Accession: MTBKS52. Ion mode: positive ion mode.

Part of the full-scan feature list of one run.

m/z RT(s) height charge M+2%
195.911 6 7.9e0 - -
111.028 8 8.1e0 - -
158.002 9 1.3e1 - -
241.891 10 9.1e0 - -
114.975 11 1.2e1 - -
107.951 11 9.1e0 - -
145.935 13 2.7e1 - -
157.031 13 8.1e0 - -
117.934 13 2.2e1 - -
112.960 13 1.7e1 - -
258.887 15 1.8e1 - -
139.967 15 1.3e1 - -
130.967 16 3.1e1 - -
158.006 17 1.4e1 - -
130.970 19 4.1e1 - -
111.028 19 1.0e1 - -
112.957 19 1.3e1 - -
128.950 20 2.9e1 - -
145.932 20 2.7e1 - -
112.963 20 1.3e1 - -
102.092 20 1.8e1 - -
143.965 21 1.8e1 - -
107.953 21 8.1e0 - -
139.975 21 9.1e0 - -
139.021 22 8.1e0 - -
113.966 23 5.2e1 - -
128.954 24 3.2e1 - -
107.957 24 9.1e0 - -
117.938 25 2.6e1 - -
143.960 26 2.5e1 - -
112.957 26 1.3e1 - -
145.933 26 2.4e1 - -
158.007 26 8.5e0 - -
186.961 27 2.5e1 - -
135.943 27 1.6e1 - -
107.953 27 1.1e1 - -
143.958 30 2.4e1 - -
102.089 30 1.3e1 - -
145.938 31 2.2e1 - -
258.896 31 9.1e0 - -
142.963 31 1.9e1 - -
241.888 32 8.1e0 - -
139.975 33 1.4e1 - -
107.957 33 1.0e1 - -
135.947 33 1.4e1 - -
112.964 35 8.7e0 - -
114.972 36 1.2e1 - -
143.960 37 1.9e1 - -
118.946 39 1.8e1 - -
102.091 39 1.6e1 - -
123.039 42 2.8e1 - -
524.901 42 5.8e1 - -
269.953 42 5.6e1 - -
100.026 42 4.9e1 - -
497.914 42 3.6e1 - -
105.005 42 3.3e1 - -
417.877 42 3.1e1 - -
156.019 42 1.9e1 - -
726.868 42 1.5e1 - -
555.857 43 5.7e1 - -
526.907 43 5.2e1 - -
301.904 43 4.3e1 - -
525.906 43 3.8e1 - -
557.862 43 3.8e1 - -
133.003 43 3.3e1 - -
613.868 43 3.0e1 - -
614.867 43 3.0e1 - -
611.899 43 2.7e1 - -
273.979 43 2.7e1 - -
222.910 43 2.6e1 - -
785.826 43 2.5e1 - -
752.867 43 1.8e1 - -
151.951 43 1.6e1 - -
400.827 43 1.5e1 - -
296.946 43 5.6e1 - -
256.944 43 4.7e1 - -
170.069 43 4.5e1 - -
612.904 43 3.7e1 - -
482.863 43 3.4e1 - -
116.991 43 2.5e1 - -
472.834 43 2.5e1 - -
224.909 43 2.3e1 - -
871.825 43 1.9e1 - -
358.860 43 1.7e1 - -
354.933 44 8.1e0 - -
149.954 44 3.1e1 - -
530.752 47 4.9e1 - -
192.913 47 4.4e1 - -
1199.465 47 5.0e1 - -
1151.489 47 4.9e1 - -
770.633 47 4.5e1 - -
1039.514 47 4.4e1 - -
1526.308 47 3.7e1 - -
698.678 47 3.0e1 - -
1226.432 48 3.7e1 - -
1172.465 48 3.6e1 - -
1193.470 48 3.4e1 - -
1351.401 48 3.3e1 - -
116.037 50 4.0e1 - -
472.850 51 4.7e1 - -
158.919 51 1.9e1 - -
118.086 52 4.6e1 - -
202.957 52 1.9e1 - -
249.040 54 4.1e1 - -
130.967 54 1.2e1 - -
265.021 55 5.6e1 - -
117.073 55 3.7e1 - -
134.047 56 4.8e1 - -
161.094 56 4.1e1 - -
677.183 56 6.0e1 - -
1054.318 56 4.7e1 - -
115.042 56 4.1e1 - -
115.039 57 5.0e1 - -
112.053 57 3.3e1 - -
559.095 57 1.7e1 - -
133.062 57 4.6e1 - -
136.063 57 4.4e1 - -
577.109 57 3.9e1 - -
264.028 58 4.5e1 - -
837.143 58 4.6e1 - -
776.123 58 3.8e1 - -
130.052 59 5.0e1 - -
859.127 59 4.9e1 - -
157.015 59 3.7e1 - -
368.005 59 2.4e1 - -
531.070 59 4.6e1 - -
123.052 59 1.1e1 - -
497.029 59 1.0e1 - -
495.017 60 4.4e1 - -
291.018 60 1.6e1 - -
275.993 60 4.6e1 - -
463.070 60 2.4e1 - -
130.049 62 3.5e1 - -
333.969 63 1.7e1 - -
395.001 63 1.3e1 - -
219.107 63 8.1e0 - -
230.993 64 2.7e1 - -
177.961 64 1.0e1 - -
189.037 64 2.2e1 - -
393.985 64 2.0e1 - -
134.052 64 1.9e1 - -
264.019 65 1.9e1 - -
128.960 65 8.1e0 - -
369.018 65 1.2e1 - -
368.012 65 1.0e1 - -
531.071 66 1.9e1 - -
184.072 66 7.4e0 - -
277.036 66 5.1e1 - -
334.970 66 2.9e1 - -
261.967 67 8.1e0 - -
116.035 67 7.4e0 - -
115.039 67 2.2e1 - -
293.015 67 1.4e1 - -
241.932 67 1.0e1 - -
362.999 68 2.6e1 - -
229.973 68 2.4e1 - -
128.952 68 1.3e1 - -
143.946 68 1.0e1 - -
130.052 68 3.0e1 - -
147.077 69 2.2e1 - -
139.035 69 1.7e1 - -
133.065 69 1.3e1 - -
130.966 69 1.1e1 - -
158.964 70 2.7e1 - -
101.019 70 1.0e1 - -
130.970 72 2.1e1 - -
128.956 72 2.0e1 - -
134.045 73 1.0e1 - -
139.973 73 8.1e0 - -
102.093 73 1.1e1 - -
113.966 74 2.6e1 - -
114.973 74 1.3e1 - -
277.107 74 2.7e1 - -
365.108 74 2.1e1 - -
143.963 74 1.3e1 - -
152.060 75 4.1e1 - -
129.019 76 1.4e1 - -
460.202 77 2.2e1 - -
383.077 77 2.1e1 - -
138.055 77 8.1e0 - -
275.993 77 2.2e1 - -
115.047 78 2.8e1 - -
102.090 78 2.1e1 - -
217.950 78 1.7e1 - -
136.062 78 5.4e1 - -
124.037 79 2.3e1 - -
193.929 79 8.1e0 - -
139.020 80 9.1e0 - -
113.965 80 3.4e1 - -
227.017 81 2.0e1 - -
113.024 81 1.8e1 - -
141.018 81 1.3e1 - -
231.012 81 1.1e1 - -
461.970 81 8.1e0 - -
143.031 82 2.3e1 - -
189.044 82 1.9e1 - -
141.014 82 1.6e1 - -
130.969 83 2.0e1 - -
187.014 83 8.1e0 - -
128.955 83 2.7e1 - -
